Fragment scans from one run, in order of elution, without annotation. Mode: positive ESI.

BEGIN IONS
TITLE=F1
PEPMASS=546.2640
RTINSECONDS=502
546.261 100
505.231 5
483.219 5
349.173 5
334.277 9
333.060 5
314.190 5
288.243 5
235.170 5
211.075 6
END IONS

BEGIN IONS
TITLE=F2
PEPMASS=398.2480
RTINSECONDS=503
359.221 100
357.183 46
266.260 71
266.245 52
206.165 51
203.146 50
149.140 65
121.105 59
114.052 49
100.120 57
END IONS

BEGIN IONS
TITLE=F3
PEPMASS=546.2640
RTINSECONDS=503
521.705 41
482.181 64
466.040 70
452.722 48
452.243 100
401.219 56
399.158 83
375.193 41
335.190 73
220.844 41
END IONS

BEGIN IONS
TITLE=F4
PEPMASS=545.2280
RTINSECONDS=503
536.891 41
513.244 55
509.331 49
489.188 43
431.319 31
388.047 48
318.107 55
298.234 100
283.101 33
135.124 37
END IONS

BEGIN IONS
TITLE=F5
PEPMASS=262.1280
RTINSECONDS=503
246.132 65
244.155 63
235.203 75
235.111 58
231.102 43
221.128 42
203.157 92
178.126 46
168.103 45
120.087 100
END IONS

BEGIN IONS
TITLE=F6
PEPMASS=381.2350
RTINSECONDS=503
341.216 64
341.201 60
340.184 47
285.093 79
225.038 58
210.886 43
171.063 100
137.097 47
123.125 54
112.112 43
END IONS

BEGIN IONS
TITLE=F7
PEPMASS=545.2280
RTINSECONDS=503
504.279 32
489.181 100
431.288 32
367.981 35
355.133 35
351.208 34
273.108 55
245.116 65
201.174 32
57.889 34
END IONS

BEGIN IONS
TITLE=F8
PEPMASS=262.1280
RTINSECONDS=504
259.208 69
248.143 60
247.069 47
245.110 35
135.049 40
126.063 34
121.090 38
99.059 100
82.062 31
79.055 57
END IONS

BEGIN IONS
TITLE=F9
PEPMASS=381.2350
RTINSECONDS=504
347.093 13
341.207 34
340.202 12
263.165 17
235.098 25
209.207 13
173.079 35
171.064 100
100.118 18
67.056 18
END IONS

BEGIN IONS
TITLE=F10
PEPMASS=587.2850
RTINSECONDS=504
587.284 100
565.807 20
565.200 19
558.285 26
547.291 29
502.296 18
438.093 22
386.187 26
334.224 20
320.193 35
END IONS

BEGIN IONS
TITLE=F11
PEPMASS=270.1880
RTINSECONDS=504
253.181 18
252.193 28
252.175 100
199.148 20
199.133 33
198.124 15
185.137 20
184.118 17
173.098 22
145.025 15
END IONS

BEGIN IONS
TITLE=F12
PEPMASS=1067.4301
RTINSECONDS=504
922.351 15
921.375 12
741.321 15
727.327 14
723.275 26
583.264 17
566.258 24
565.255 100
547.245 25
339.096 10
END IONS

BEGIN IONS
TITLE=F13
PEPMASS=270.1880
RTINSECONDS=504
253.177 43
252.176 86
212.145 93
201.141 44
199.139 58
198.142 43
198.127 100
185.117 40
173.095 63
167.087 52
END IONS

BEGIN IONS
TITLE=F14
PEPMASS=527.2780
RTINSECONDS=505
510.234 60
446.187 40
441.117 66
388.110 35
387.236 38
360.273 35
358.792 35
261.151 100
250.174 34
210.199 51
END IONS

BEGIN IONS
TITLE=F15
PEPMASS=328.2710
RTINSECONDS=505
312.144 26
287.199 30
283.088 27
250.088 29
244.062 28
227.154 24
219.116 32
213.129 100
171.088 47
171.081 25
END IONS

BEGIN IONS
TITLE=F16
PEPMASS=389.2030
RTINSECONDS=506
349.205 47
349.194 58
308.083 47
303.168 50
291.176 89
270.252 55
269.247 100
153.099 45
149.020 53
135.123 43
END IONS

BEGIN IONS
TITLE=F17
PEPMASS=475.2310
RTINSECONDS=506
438.226 45
417.224 50
394.128 44
391.121 35
319.155 100
291.163 27
263.169 37
259.145 26
235.132 24
231.134 24
END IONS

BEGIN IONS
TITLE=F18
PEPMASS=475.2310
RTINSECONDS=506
394.128 95
394.109 53
355.080 54
353.092 96
348.184 47
320.162 46
319.156 100
291.162 48
225.091 78
149.061 46
END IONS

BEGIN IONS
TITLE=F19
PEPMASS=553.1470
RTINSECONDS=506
535.299 12
453.146 14
453.119 100
430.224 12
412.184 14
355.066 26
334.310 11
322.163 12
265.110 27
102.070 15
END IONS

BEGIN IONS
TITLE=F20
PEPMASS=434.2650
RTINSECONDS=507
417.300 63
416.097 71
393.123 65
335.110 62
297.037 69
188.881 87
187.149 60
114.095 88
109.033 63
87.049 100
END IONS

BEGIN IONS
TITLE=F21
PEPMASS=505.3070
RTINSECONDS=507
505.302 89
488.175 19
470.268 33
465.279 21
465.182 35
450.987 24
323.138 24
287.170 19
221.086 19
100.115 100
END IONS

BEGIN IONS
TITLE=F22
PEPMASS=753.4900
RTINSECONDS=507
701.418 63
636.288 56
592.966 47
591.197 56
581.721 49
495.109 46
487.271 49
359.120 100
229.037 51
147.098 46
END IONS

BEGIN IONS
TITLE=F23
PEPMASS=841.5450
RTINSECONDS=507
841.557 100
773.263 5
757.358 5
573.397 11
570.169 7
514.074 6
492.208 6
329.169 8
133.097 10
103.055 5
END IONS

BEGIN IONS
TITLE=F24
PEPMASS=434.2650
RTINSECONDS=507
391.261 51
389.295 78
372.221 48
356.270 51
350.226 78
339.280 49
335.242 100
207.065 55
198.189 45
164.015 68
END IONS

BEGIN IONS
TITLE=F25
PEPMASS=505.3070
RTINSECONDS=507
473.189 14
467.227 14
443.320 13
425.250 20
382.191 16
363.221 14
236.134 13
198.155 14
135.124 19
100.113 100
END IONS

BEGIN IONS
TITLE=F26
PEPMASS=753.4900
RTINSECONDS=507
753.481 100
736.032 8
725.887 7
719.401 7
718.434 8
713.244 10
611.321 8
589.332 6
349.178 7
333.216 10
END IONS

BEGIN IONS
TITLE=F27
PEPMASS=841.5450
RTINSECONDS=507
841.541 100
824.452 16
821.366 13
812.921 8
802.733 8
691.252 9
669.313 14
355.150 11
305.163 7
217.124 9
END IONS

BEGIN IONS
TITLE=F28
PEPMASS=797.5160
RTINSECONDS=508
797.522 100
780.566 5
754.330 4
722.352 4
718.101 5
614.271 6
572.119 4
564.870 9
452.222 4
419.156 4
END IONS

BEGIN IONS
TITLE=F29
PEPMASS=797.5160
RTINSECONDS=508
797.519 100
780.862 3
739.245 8
723.810 5
628.679 4
597.346 3
554.856 4
407.252 4
329.063 3
279.151 3
END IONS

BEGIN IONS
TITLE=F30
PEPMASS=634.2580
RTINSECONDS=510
594.271 38
594.249 37
593.253 87
433.205 18
425.063 100
347.108 17
311.121 20
256.870 30
244.112 22
224.142 29
END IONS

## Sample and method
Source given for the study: cover crops
Study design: Root exudates of about 19 cover crop species were profiled by untapped LC-MS/MS in data-dependent acquisition mode. Each species has about three replicates, alongside pooled QC and blank samples. The design supports comparing exudate profiles between species.
Preparation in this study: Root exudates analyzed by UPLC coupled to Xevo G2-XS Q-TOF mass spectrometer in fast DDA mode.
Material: root exudate
Dataset: CoverCrop RootExudates LCMS/MS DDA
Accession: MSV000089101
